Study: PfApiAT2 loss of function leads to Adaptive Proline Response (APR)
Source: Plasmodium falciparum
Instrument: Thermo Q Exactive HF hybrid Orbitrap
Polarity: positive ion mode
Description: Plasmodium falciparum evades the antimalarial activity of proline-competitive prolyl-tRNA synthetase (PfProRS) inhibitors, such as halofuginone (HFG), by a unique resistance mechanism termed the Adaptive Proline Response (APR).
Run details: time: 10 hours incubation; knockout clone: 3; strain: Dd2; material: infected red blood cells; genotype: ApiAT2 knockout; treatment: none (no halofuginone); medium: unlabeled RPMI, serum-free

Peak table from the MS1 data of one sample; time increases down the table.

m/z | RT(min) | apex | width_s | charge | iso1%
259.282 | 6.11 | 6.5e5 | 4 | 1 | 9
113.964 | 6.11 | 3.4e5 | 6 | - | -
288.149 | 6.11 | 3.1e5 | 6 | - | -
83.060 | 6.12 | 9.1e5 | 1 | - | -
130.155 | 6.12 | 4.1e5 | 5 | - | -
214.079 | 6.12 | 3.7e5 | 40 | - | -
228.098 | 6.12 | 1.6e6 | 5 | 1 | 11
477.170 | 6.12 | 5.2e5 | 4 | 1 | 24
287.146 | 6.12 | 2.6e6 | 6 | - | -
250.079 | 6.12 | 1.4e6 | 5 | 1 | 9
141.958 | 6.13 | 2.3e6 | 6 | 1 | 2
182.985 | 6.13 | 2.1e6 | 7 | - | -
159.969 | 6.13 | 8.6e5 | 6 | - | -
184.986 | 6.13 | 3.4e5 | 7 | - | -
172.956 | 6.14 | 7.4e5 | 5 | - | -
104.107 | 6.14 | 5.9e5 | 2 | - | -
131.930 | 6.14 | 5.5e5 | 5 | - | -
500.838 | 6.14 | 4.0e5 | 1 | - | -
123.964 | 6.14 | 3.8e5 | 7 | - | -
98.512 | 6.14 | 3.2e5 | 6 | - | -
214.100 | 6.14 | 3.1e5 | 3 | - | -
187.144 | 6.15 | 3.8e5 | 7 | - | -
121.966 | 6.16 | 7.6e5 | 6 | - | -
105.954 | 6.16 | 3.0e5 | 2 | - | -
131.162 | 6.16 | 2.4e6 | 4 | - | -
103.956 | 6.16 | 5.8e5 | 6 | - | -
432.280 | 6.16 | 4.3e5 | 6 | 1 | 33
353.935 | 6.16 | 3.2e5 | 5 | - | -
102.128 | 6.16 | 1.3e6 | 3 | - | -
83.060 | 6.16 | 1.3e6 | 1 | - | -
186.214 | 6.16 | 7.5e5 | 16 | - | -
186.230 | 6.16 | 6.9e5 | 7 | - | -
187.218 | 6.16 | 3.8e5 | 1 | - | -
105.954 | 6.17 | 3.0e5 | 3 | - | -
104.107 | 6.18 | 6.9e5 | 2 | - | -
112.051 | 6.18 | 8.5e5 | 2 | - | -
369.383 | 6.19 | 7.9e5 | 4 | 1 | 26
190.992 | 6.20 | 4.1e5 | 26 | - | -
530.324 | 6.21 | 4.2e5 | 3 | - | -
186.213 | 6.21 | 7.3e5 | 10 | - | -
187.218 | 6.21 | 3.4e5 | 4 | 1 | 20
107.070 | 6.22 | 3.5e5 | 35 | - | -
659.481 | 6.23 | 2.9e5 | 3 | 2 | 60
103.956 | 6.23 | 3.4e5 | 5 | - | -
214.100 | 6.23 | 3.0e5 | 6 | - | -
528.308 | 6.24 | 3.7e5 | 3 | 1 | 33
300.326 | 6.24 | 3.6e5 | 21 | - | -
697.209 | 6.25 | 5.0e5 | 2 | - | -
137.046 | 6.25 | 4.3e5 | 1 | - | -
272.258 | 6.25 | 3.1e5 | 15 | 1 | 27
502.292 | 6.25 | 8.9e5 | 3 | 1 | 28
102.128 | 6.26 | 1.8e6 | 5 | 1 | 8
163.133 | 6.26 | 1.7e6 | 51 | - | -
187.218 | 6.26 | 3.6e5 | 3 | - | -
282.206 | 6.26 | 3.2e5 | 5 | 1 | 21
118.065 | 6.27 | 9.7e5 | 38 | - | -
83.060 | 6.28 | 1.5e6 | 2 | - | -
480.308 | 6.28 | 5.8e5 | 3 | 1 | 30
223.097 | 6.28 | 2.9e5 | 5 | 1 | 17
214.100 | 6.28 | 2.8e5 | 2 | - | -
196.170 | 6.28 | 1.6e6 | 377 | - | -
186.230 | 6.28 | 6.3e5 | 9 | - | -
112.051 | 6.28 | 4.9e5 | 1 | - | -
697.209 | 6.28 | 3.2e5 | 2 | - | -
187.218 | 6.29 | 2.9e5 | 1 | - | -
118.086 | 6.30 | 3.8e5 | 10 | - | -
247.166 | 6.30 | 3.1e5 | 30 | - | -
83.060 | 6.31 | 1.5e6 | 2 | - | -
186.230 | 6.31 | 6.2e5 | 10 | - | -
144.138 | 6.31 | 3.5e5 | 19 | 1 | 11
137.046 | 6.32 | 1.9e6 | 1 | - | -
80.948 | 6.32 | 3.8e5 | 10 | - | -
482.324 | 6.32 | 7.9e5 | 3 | 1 | 26
187.218 | 6.32 | 3.2e5 | 5 | - | -
141.958 | 6.33 | 2.9e6 | 1 | 1 | 2
182.985 | 6.33 | 2.4e6 | 2 | 1 | 4
172.956 | 6.33 | 1.2e6 | 1 | - | -
131.930 | 6.33 | 1.2e6 | 1 | - | -
159.969 | 6.33 | 1.2e6 | 2 | - | -
131.163 | 6.33 | 8.9e5 | 1 | - | -
98.512 | 6.33 | 4.5e5 | 1 | - | -
113.964 | 6.33 | 3.9e5 | 1 | - | -
149.940 | 6.33 | 3.5e5 | 1 | - | -
174.953 | 6.33 | 3.3e5 | 2 | - | -
223.988 | 6.33 | 3.3e5 | 18 | - | -
133.927 | 6.33 | 3.2e5 | 2 | - | -
83.060 | 6.34 | 1.5e6 | 1 | - | -
108.081 | 6.34 | 8.7e5 | 4 | - | -
83.060 | 6.35 | 1.4e6 | 2 | - | -
101.071 | 6.36 | 8.1e5 | 17 | - | -
108.081 | 6.38 | 9.4e5 | 2 | - | -
524.298 | 6.38 | 3.3e5 | 6 | - | -
83.060 | 6.38 | 1.4e6 | 2 | - | -
118.065 | 6.38 | 8.6e5 | 2 | - | -
137.046 | 6.38 | 5.9e5 | 2 | - | -
104.107 | 6.38 | 3.9e5 | 1 | - | -
263.087 | 6.38 | 3.6e5 | 11 | 1 | 13
134.045 | 6.38 | 3.0e5 | 10 | - | -
454.292 | 6.40 | 7.1e5 | 3 | 1 | 27
526.314 | 6.40 | 3.6e5 | 4 | 1 | 28
